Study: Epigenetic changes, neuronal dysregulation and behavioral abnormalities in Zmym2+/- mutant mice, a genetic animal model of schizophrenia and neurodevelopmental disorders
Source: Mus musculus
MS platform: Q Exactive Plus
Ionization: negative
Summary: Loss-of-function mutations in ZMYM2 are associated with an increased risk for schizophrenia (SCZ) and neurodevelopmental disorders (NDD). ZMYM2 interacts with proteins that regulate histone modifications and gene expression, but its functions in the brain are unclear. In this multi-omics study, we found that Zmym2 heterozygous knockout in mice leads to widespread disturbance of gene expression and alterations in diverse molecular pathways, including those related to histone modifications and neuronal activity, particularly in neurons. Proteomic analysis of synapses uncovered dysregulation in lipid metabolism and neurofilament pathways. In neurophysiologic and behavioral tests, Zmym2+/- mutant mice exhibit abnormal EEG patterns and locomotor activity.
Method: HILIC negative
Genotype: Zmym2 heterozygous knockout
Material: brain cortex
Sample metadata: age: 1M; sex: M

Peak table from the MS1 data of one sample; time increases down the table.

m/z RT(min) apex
122.976 12.96 3.4e5
96.960 12.96 2.8e5
154.941 12.96 1.6e5
73.030 12.97 2.0e5
136.937 12.98 3.1e5
76.970 12.99 1.2e6
73.029 13.00 1.6e5
172.738 13.00 1.1e5
122.976 13.01 3.7e5
76.970 13.02 1.4e6
96.970 13.02 1.3e5
234.922 13.03 1.2e6
76.970 13.04 1.4e6
136.937 13.04 2.8e5
94.981 13.05 1.3e6
172.951 13.09 2.1e5
122.976 13.10 3.8e5
96.960 13.11 3.2e5
122.976 13.12 3.3e5
94.981 13.12 1.0e6
628.749 13.12 1.6e5
96.970 13.12 1.2e5
154.942 13.14 1.6e5
89.024 13.14 1.0e6
274.881 13.14 2.9e5
136.937 13.15 3.3e5
73.029 13.15 1.8e5
130.087 13.17 1.4e5
122.976 13.17 3.6e5
155.002 13.17 1.0e5
154.941 13.17 1.7e5
89.024 13.18 1.1e6
78.959 13.20 1.6e5
294.889 13.21 1.1e6
88.988 13.21 3.9e5
122.976 13.21 3.8e5
353.858 13.21 2.9e5
354.855 13.21 2.0e5
73.030 13.21 2.0e5
96.970 13.21 1.4e5
508.813 13.21 3.9e5
96.960 13.21 3.3e5
311.902 13.21 2.5e5
414.822 13.21 2.1e5
330.998 13.21 1.4e5
136.937 13.22 2.5e5
130.087 13.23 1.3e5
89.024 13.23 9.8e5
73.030 13.24 1.9e5
73.029 13.26 1.6e5
88.988 13.28 4.0e5
73.030 13.28 1.8e5
552.766 13.29 1.3e5
94.981 13.30 1.2e6
96.970 13.30 1.2e5
94.981 13.32 1.4e6
73.030 13.33 1.7e5
96.960 13.33 2.8e5
172.964 13.33 2.1e5
122.976 13.34 3.4e5
89.024 13.34 1.2e6
96.977 13.34 1.1e5
372.866 13.35 3.8e5
136.937 13.35 2.6e5
172.950 13.35 2.2e5
154.941 13.35 1.7e5
76.970 13.35 1.2e6
88.988 13.37 4.5e5
136.937 13.37 2.4e5
172.966 13.37 2.2e5
432.833 13.37 1.5e5
509.813 13.37 1.5e5
136.937 13.40 3.5e5
154.942 13.41 1.6e5
89.024 13.42 1.1e6
73.029 13.42 1.9e5
122.976 13.42 3.6e5
96.960 13.43 3.0e5
130.087 13.43 1.5e5
154.942 13.44 1.6e5
175.955 13.44 1.2e5
154.941 13.47 1.5e5
96.960 13.47 3.0e5
94.981 13.47 1.4e6
76.970 13.49 1.3e6
94.981 13.50 1.4e6
510.810 13.51 1.3e5
122.976 13.52 3.6e5
172.964 13.52 1.8e5
154.941 13.53 1.8e5
73.029 13.54 1.8e5
76.970 13.55 1.2e6
96.970 13.55 1.4e5
88.988 13.56 3.6e5
122.976 13.56 3.6e5
96.960 13.56 3.0e5
491.802 13.56 1.2e5
234.929 13.56 2.2e5
73.029 13.57 1.8e5
76.970 13.58 1.3e6
154.941 13.58 1.5e5
172.950 13.59 1.9e5
73.029 13.60 2.0e5
172.965 13.60 1.9e5
172.951 13.61 1.9e5
122.976 13.62 3.5e5
96.960 13.62 3.2e5
312.899 13.62 1.9e5
78.959 13.62 1.2e5
155.002 13.63 1.0e5
94.981 13.63 1.4e6
122.976 13.64 3.4e5
154.942 13.64 1.6e5
154.942 13.64 1.6e5
172.951 13.65 2.0e5
122.976 13.66 3.3e5
136.937 13.67 2.7e5
96.977 13.68 1.5e5
76.970 13.69 1.4e6
136.937 13.69 2.7e5
78.959 13.69 1.3e5
122.976 13.70 3.4e5
96.960 13.71 3.0e5
73.029 13.72 2.2e5
76.970 13.72 1.2e6
172.952 13.74 1.7e5
172.991 13.74 2.7e5
73.030 13.74 2.1e5
76.970 13.76 1.4e6
89.024 13.76 1.1e6
172.965 13.76 2.4e5
172.965 13.76 2.2e5
172.951 13.77 2.1e5
89.024 13.78 1.1e6
122.976 13.79 4.7e5
121.030 13.79 1.1e5
130.087 13.80 1.6e5
391.909 13.80 1.2e5
172.991 13.81 4.8e5
96.960 13.81 2.8e5
172.951 13.81 2.3e5
313.931 13.81 2.2e5
73.030 13.83 2.4e5
122.976 13.84 6.9e5
140.986 13.84 3.0e5
175.955 13.85 1.1e5
154.954 13.85 1.7e5
130.087 13.85 1.3e5
89.024 13.86 9.9e5
172.738 13.86 1.2e5
154.942 13.87 1.9e5
96.970 13.87 1.3e5
168.963 13.87 1.0e5
174.962 13.87 4.5e5
136.937 13.88 3.4e5
89.024 13.89 8.6e5
73.030 13.89 2.3e5
154.941 13.89 2.1e5
163.986 13.90 4.8e5
172.951 13.90 2.5e5
172.965 13.91 2.3e5
122.976 13.91 8.6e5
328.980 13.91 1.1e5
172.964 13.92 2.1e5
154.954 13.92 1.7e5
154.941 13.94 2.0e5
241.980 13.97 3.4e5
79.957 13.97 1.2e5
122.976 13.98 1.0e6
96.960 13.98 2.2e5
154.941 13.98 2.0e5
154.941 13.98 1.9e5
136.937 13.98 4.9e5
136.991 13.98 1.3e5
312.988 13.98 1.0e5
117.019 13.99 1.1e5
89.024 14.00 8.0e5
77.970 14.00 1.5e5
96.976 14.00 1.9e5
89.024 14.01 7.6e5
122.976 14.01 1.0e6
154.942 14.01 1.8e5
172.952 14.02 1.8e5
89.024 14.02 8.2e5
77.970 14.04 1.3e5
140.986 14.05 2.8e5
96.960 14.05 2.2e5
89.024 14.08 7.6e5
122.976 14.09 1.1e6
172.951 14.10 2.3e5
172.966 14.10 2.0e5
172.738 14.10 1.1e5
154.942 14.10 1.8e5
89.024 14.12 6.9e5
73.030 14.13 2.8e5
89.024 14.15 7.3e5
96.960 14.16 1.8e5
95.980 14.17 1.4e5
118.041 14.17 2.6e5
180.981 14.20 1.1e6
73.030 14.20 2.9e5
172.950 14.20 2.1e5
130.087 14.20 1.5e5
89.024 14.21 7.0e5
122.976 14.22 1.3e6
122.976 14.23 1.4e6
136.937 14.23 4.0e5
77.970 14.25 1.7e5
95.980 14.25 1.4e5
172.951 14.26 2.0e5
280.498 14.26 1.7e5
122.976 14.26 1.4e6
405.012 14.26 4.8e5
96.960 14.26 1.6e5
79.957 14.26 1.3e5
99.009 14.26 1.1e5
279.996 14.27 6.4e5
172.966 14.27 2.0e5
227.202 14.28 1.8e5
265.148 14.28 5.5e5
95.980 14.28 1.4e5
89.024 14.28 7.7e5
139.015 14.28 4.4e5
364.239 14.30 1.1e5
95.980 14.30 1.4e5
172.951 14.31 2.1e5
407.282 14.31 6.1e5
154.956 14.32 1.2e5
136.937 14.34 2.9e5
139.015 14.35 5.1e5
249.023 14.36 2.2e5
154.941 14.36 1.7e5
73.030 14.37 2.8e5
136.937 14.37 2.6e5
130.087 14.37 1.6e5
136.937 14.39 2.8e5
297.153 14.39 1.6e5
123.992 14.39 1.3e5
449.292 14.40 1.9e5
124.999 14.41 1.0e5
108.996 14.41 5.2e5
77.970 14.42 1.9e5
95.980 14.42 1.5e5
293.180 14.42 3.9e5
124.999 14.43 1.1e5
408.285 14.43 1.3e5
281.249 14.44 1.9e5
390.255 14.45 2.5e5
311.169 14.45 5.1e5
256.237 14.46 4.0e5
78.967 14.46 1.5e5
123.992 14.46 1.3e5
433.297 14.46 8.5e5
136.937 14.47 2.6e5
172.950 14.47 1.9e5
130.087 14.47 1.6e5
325.185 14.48 5.2e5
73.030 14.48 2.7e5
123.991 14.48 1.6e5
269.249 14.49 2.5e5
154.941 14.49 1.6e5
339.201 14.50 2.2e5
326.188 14.50 1.3e5
434.300 14.50 2.0e5
79.957 14.50 1.6e5
123.991 14.50 1.5e5
511.329 14.51 2.4e5
155.002 14.51 3.3e5
139.015 14.52 7.3e5
136.937 14.52 2.9e5
89.024 14.53 6.6e5
116.072 14.53 1.3e5
118.993 14.53 2.0e5
154.942 14.53 1.6e5
124.999 14.53 1.3e5
77.970 14.54 2.2e5
172.966 14.56 1.9e5
78.967 14.56 1.7e5
123.991 14.58 1.4e5
108.996 14.59 6.8e5
139.015 14.59 7.7e5
124.999 14.59 1.4e5
123.992 14.60 1.9e5
122.976 14.61 1.3e6
136.937 14.61 2.7e5
459.313 14.61 1.1e5
139.015 14.62 8.1e5
136.937 14.63 2.3e5
78.967 14.64 1.3e5
124.999 14.65 1.5e5
108.996 14.65 7.8e5
139.015 14.66 8.4e5
154.942 14.66 1.6e5
95.980 14.66 1.5e5
77.970 14.67 2.4e5
139.015 14.68 9.2e5
73.030 14.68 3.0e5
123.992 14.69 2.0e5
122.976 14.71 1.2e6
78.967 14.72 1.6e5
123.992 14.73 1.9e5
77.970 14.74 2.3e5
123.992 14.74 1.9e5
130.087 14.76 1.4e5
95.980 14.76 1.4e5
123.992 14.77 1.7e5
124.999 14.78 1.8e5
122.976 14.78 1.2e6
73.030 14.78 2.5e5
172.950 14.78 1.5e5
154.941 14.78 1.4e5
139.015 14.78 9.2e5
122.976 14.80 1.2e6
90.986 14.80 4.6e5
119.017 14.80 2.9e5
136.937 14.80 2.5e5
77.970 14.80 2.4e5
97.988 14.81 1.1e5
73.030 14.81 2.6e5
139.015 14.85 9.9e5
90.986 14.85 5.8e5
124.999 14.86 1.9e5
122.976 14.86 1.1e6
124.999 14.87 1.8e5
112.052 14.87 1.5e5
123.992 14.88 2.1e5
139.015 14.90 1.0e6
73.030 14.90 2.6e5
136.937 14.90 2.3e5
130.087 14.90 1.3e5
172.952 14.90 1.1e5
90.986 14.92 6.2e5
416.271 14.92 1.1e5
77.970 14.92 2.7e5
172.950 14.92 1.5e5
176.043 14.93 4.2e5
139.015 14.94 1.0e6
95.980 14.95 1.6e5
248.974 14.96 1.0e6
73.030 14.96 2.6e5
95.980 14.98 1.5e5
124.999 14.98 1.8e5
154.941 14.98 1.3e5
123.012 14.99 2.0e5
174.059 15.00 1.2e5
136.937 15.00 2.3e5
77.970 15.01 2.8e5
73.030 15.01 2.7e5
123.992 15.01 2.5e5
172.966 15.01 1.2e5
123.012 15.02 2.1e5
154.942 15.02 1.2e5
122.976 15.02 9.5e5
124.999 15.03 2.1e5
253.021 15.03 2.8e5
123.012 15.04 2.1e5
96.978 15.04 1.1e5
77.970 15.05 2.8e5
89.024 15.06 4.3e5
95.980 15.06 1.5e5
154.941 15.06 1.3e5
136.937 15.06 2.1e5
97.988 15.06 1.1e5
122.976 15.07 8.6e5
123.012 15.07 2.3e5
95.980 15.07 1.7e5
77.970 15.08 3.0e5
172.951 15.08 1.2e5
73.030 15.08 2.5e5
124.999 15.08 1.9e5
122.976 15.10 8.4e5
123.992 15.10 2.5e5
123.012 15.10 2.5e5
97.988 15.10 1.0e5
139.015 15.11 1.1e6
77.970 15.11 3.1e5
172.950 15.11 1.1e5
123.012 15.14 2.4e5
78.967 15.15 2.4e5
95.980 15.15 1.5e5
122.976 15.16 7.6e5
97.988 15.16 1.1e5
139.015 15.16 1.2e6
136.937 15.16 2.0e5
172.950 15.16 1.0e5
154.941 15.16 1.2e5
154.941 15.18 1.1e5
97.988 15.19 1.1e5
77.970 15.19 3.3e5
89.024 15.20 3.7e5
124.999 15.20 2.1e5
95.980 15.21 1.5e5
90.986 15.22 1.2e6
77.970 15.22 3.2e5
122.976 15.22 6.8e5
139.015 15.23 1.1e6
90.986 15.27 1.4e6
122.976 15.27 7.1e5
77.970 15.27 3.2e5
123.057 15.27 1.3e5
